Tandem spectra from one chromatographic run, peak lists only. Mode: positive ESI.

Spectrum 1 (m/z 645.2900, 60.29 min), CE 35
strong (>30%): 613.3029 614.2955
medium (5-30%): 522.2211
weak (<5%): 490.2258

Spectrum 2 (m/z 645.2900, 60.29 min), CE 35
strong (>30%): 614.2687
medium (5-30%): 523.3031 615.3224
weak (<5%): 491.2899

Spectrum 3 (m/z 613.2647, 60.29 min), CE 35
strong (>30%): 448.2343 460.3145 476.2490 477.1851 490.2610 595.3168
medium (5-30%): 430.2462 449.2567 450.3921 478.2939 567.3615 585.4314
weak (<5%): 311.1967

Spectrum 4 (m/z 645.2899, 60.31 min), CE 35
strong (>30%): 613.3074
medium (5-30%): 522.2411
weak (<5%): 490.3439

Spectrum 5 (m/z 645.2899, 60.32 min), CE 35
strong (>30%): 613.3433
medium (5-30%): 522.1962 614.4021
weak (<5%): 490.2744

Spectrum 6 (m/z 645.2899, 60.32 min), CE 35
strong (>30%): 614.2613
medium (5-30%): 523.2457 613.5899 615.3959

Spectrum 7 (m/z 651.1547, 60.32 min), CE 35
strong (>30%): 271.0966 519.1504
medium (5-30%): 433.1165 565.2260

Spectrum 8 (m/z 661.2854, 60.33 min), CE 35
strong (>30%): 629.4231
medium (5-30%): 325.0395 496.2550 508.2972 524.2686 538.2155 585.3283 611.4324 617.4112 642.5795 643.4715
weak (<5%): 455.3321 519.2369 638.2336

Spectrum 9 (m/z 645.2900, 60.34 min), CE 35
strong (>30%): 613.3049
medium (5-30%): 522.2100
weak (<5%): 490.2632

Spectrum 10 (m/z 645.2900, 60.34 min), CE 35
strong (>30%): 613.3188 614.3835
medium (5-30%): 522.2670

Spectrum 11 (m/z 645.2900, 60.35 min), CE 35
strong (>30%): 614.2676
medium (5-30%): 523.2310 615.2864

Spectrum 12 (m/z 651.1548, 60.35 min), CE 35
strong (>30%): 271.1029 519.1401
medium (5-30%): 433.1192 565.0924

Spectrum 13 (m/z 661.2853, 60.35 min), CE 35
strong (>30%): 629.4105 643.4204
medium (5-30%): 303.2106 325.1541 357.2519 464.2656 496.3484 508.2793 524.0786 537.7847 538.3922 585.4824 609.0504 610.9747 611.5794 617.3215 628.7944 632.9966 642.7983 644.2673
weak (<5%): 432.3571 476.2088 494.4069 497.3614 505.2906 520.5469

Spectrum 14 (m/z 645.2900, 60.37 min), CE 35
strong (>30%): 613.2984
medium (5-30%): 522.2736
weak (<5%): 490.2708

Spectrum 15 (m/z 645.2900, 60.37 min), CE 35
strong (>30%): 613.2983 614.3739
medium (5-30%): 522.2629
weak (<5%): 490.2725

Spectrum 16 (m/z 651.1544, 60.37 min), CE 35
strong (>30%): 271.0651 519.1579
weak (<5%): 433.0793 565.0557

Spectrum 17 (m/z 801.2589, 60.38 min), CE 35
strong (>30%): 301.1879
medium (5-30%): 286.0855 403.3111 463.1595 651.4293 782.5288 783.2608

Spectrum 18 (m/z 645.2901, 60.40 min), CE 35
strong (>30%): 613.2812
medium (5-30%): 522.2460
weak (<5%): 490.2405

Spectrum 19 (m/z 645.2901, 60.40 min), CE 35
strong (>30%): 613.3044 614.2841
medium (5-30%): 522.1829

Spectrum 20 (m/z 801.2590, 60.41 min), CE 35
strong (>30%): 301.2017
medium (5-30%): 286.1216 403.1549 651.3006 783.2408
weak (<5%): 421.2744

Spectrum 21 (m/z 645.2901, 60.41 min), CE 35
strong (>30%): 614.2690
medium (5-30%): 523.2984 615.2887

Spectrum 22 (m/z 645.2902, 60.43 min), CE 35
strong (>30%): 613.3078
medium (5-30%): 522.2250
weak (<5%): 490.3159

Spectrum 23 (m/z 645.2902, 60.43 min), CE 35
strong (>30%): 613.3003 614.4005
medium (5-30%): 522.2411
weak (<5%): 490.2346

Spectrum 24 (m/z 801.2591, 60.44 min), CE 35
strong (>30%): 301.0607
medium (5-30%): 286.1506 403.0717 421.2900 651.3710 782.6478 783.4965

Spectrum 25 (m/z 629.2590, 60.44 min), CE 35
strong (>30%): 585.2379 611.3326
medium (5-30%): 610.6917
weak (<5%): 299.2687

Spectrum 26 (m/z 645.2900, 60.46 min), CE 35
strong (>30%): 613.2867
medium (5-30%): 490.2934 522.2164
weak (<5%): 595.3265

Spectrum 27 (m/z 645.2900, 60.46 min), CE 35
strong (>30%): 613.3101 614.2925
medium (5-30%): 522.2303
weak (<5%): 490.2791

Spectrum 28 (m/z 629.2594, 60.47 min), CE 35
strong (>30%): 585.2556 611.3946
medium (5-30%): 299.1840
weak (<5%): 610.3289

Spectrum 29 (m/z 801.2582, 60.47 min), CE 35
strong (>30%): 301.1884
medium (5-30%): 286.2044 403.2924 651.2408 783.1024

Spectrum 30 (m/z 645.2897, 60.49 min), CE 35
strong (>30%): 613.2737
medium (5-30%): 522.2426
weak (<5%): 490.2933

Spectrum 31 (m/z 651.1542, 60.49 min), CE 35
strong (>30%): 271.0989 519.1774
medium (5-30%): 433.1191 565.1041
weak (<5%): 475.2839

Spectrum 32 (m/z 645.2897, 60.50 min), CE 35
strong (>30%): 613.3102 614.3209
medium (5-30%): 522.2156
weak (<5%): 490.2756

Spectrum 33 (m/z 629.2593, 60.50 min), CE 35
strong (>30%): 585.2687 611.3663
medium (5-30%): 299.3099 610.6752

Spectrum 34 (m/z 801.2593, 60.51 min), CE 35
strong (>30%): 301.1136
medium (5-30%): 286.1777 421.2687 651.4529 782.4839 783.2315

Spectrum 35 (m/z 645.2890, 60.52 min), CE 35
strong (>30%): 613.3000
medium (5-30%): 522.2437 601.2335
weak (<5%): 490.2933

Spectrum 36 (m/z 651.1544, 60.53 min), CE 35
strong (>30%): 271.0736 519.1528
medium (5-30%): 565.1605

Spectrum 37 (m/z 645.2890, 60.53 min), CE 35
strong (>30%): 613.2995 614.3857
medium (5-30%): 522.3027
weak (<5%): 490.2674

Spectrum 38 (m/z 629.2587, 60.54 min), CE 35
strong (>30%): 585.2584 611.3942
medium (5-30%): 299.2305

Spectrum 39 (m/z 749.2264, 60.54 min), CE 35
strong (>30%): 271.0651 519.2435
medium (5-30%): 433.0751 475.1984 501.2702 663.1638

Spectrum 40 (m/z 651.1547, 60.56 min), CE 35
strong (>30%): 271.1107 519.1855
medium (5-30%): 433.1017 565.2318

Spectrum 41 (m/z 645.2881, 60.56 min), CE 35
strong (>30%): 613.2981
medium (5-30%): 522.1825 601.3790
weak (<5%): 490.1680 627.4030

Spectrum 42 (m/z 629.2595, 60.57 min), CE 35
strong (>30%): 585.3079 611.2900
medium (5-30%): 299.2342 610.2740

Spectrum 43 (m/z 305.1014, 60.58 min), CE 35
strong (>30%): 202.9977

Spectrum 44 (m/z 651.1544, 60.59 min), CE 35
strong (>30%): 271.1036 519.1900
medium (5-30%): 433.1448 565.1343
weak (<5%): 475.2065

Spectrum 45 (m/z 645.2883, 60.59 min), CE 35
strong (>30%): 613.3126
medium (5-30%): 522.2100
weak (<5%): 490.2972 595.3487 601.2901 627.3026

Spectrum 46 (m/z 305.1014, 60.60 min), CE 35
strong (>30%): 202.9985

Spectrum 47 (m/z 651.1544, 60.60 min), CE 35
strong (>30%): 271.0670 519.1617
medium (5-30%): 272.0769 520.1550 565.1576
weak (<5%): 433.1141

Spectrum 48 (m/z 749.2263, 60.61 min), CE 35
strong (>30%): 271.0500 519.1793
medium (5-30%): 475.2620 501.3065 663.1915

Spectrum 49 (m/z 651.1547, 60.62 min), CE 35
strong (>30%): 271.0620 519.2582
medium (5-30%): 565.1163
weak (<5%): 433.1227

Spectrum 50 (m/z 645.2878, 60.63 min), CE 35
strong (>30%): 613.3325
medium (5-30%): 522.2125 601.2864 612.7107 627.4779
weak (<5%): 490.2794

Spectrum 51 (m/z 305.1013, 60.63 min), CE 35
strong (>30%): 202.9823

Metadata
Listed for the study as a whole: Petroselinum crispum, blank sample
Instrument: LTQ-FT (Thermo Fisher Scientific)
Sample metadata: tissue: shoot; treatment: cultivation shelf grown; organism: Petroselinum crispum
Data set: LC-MS analysis of parsley
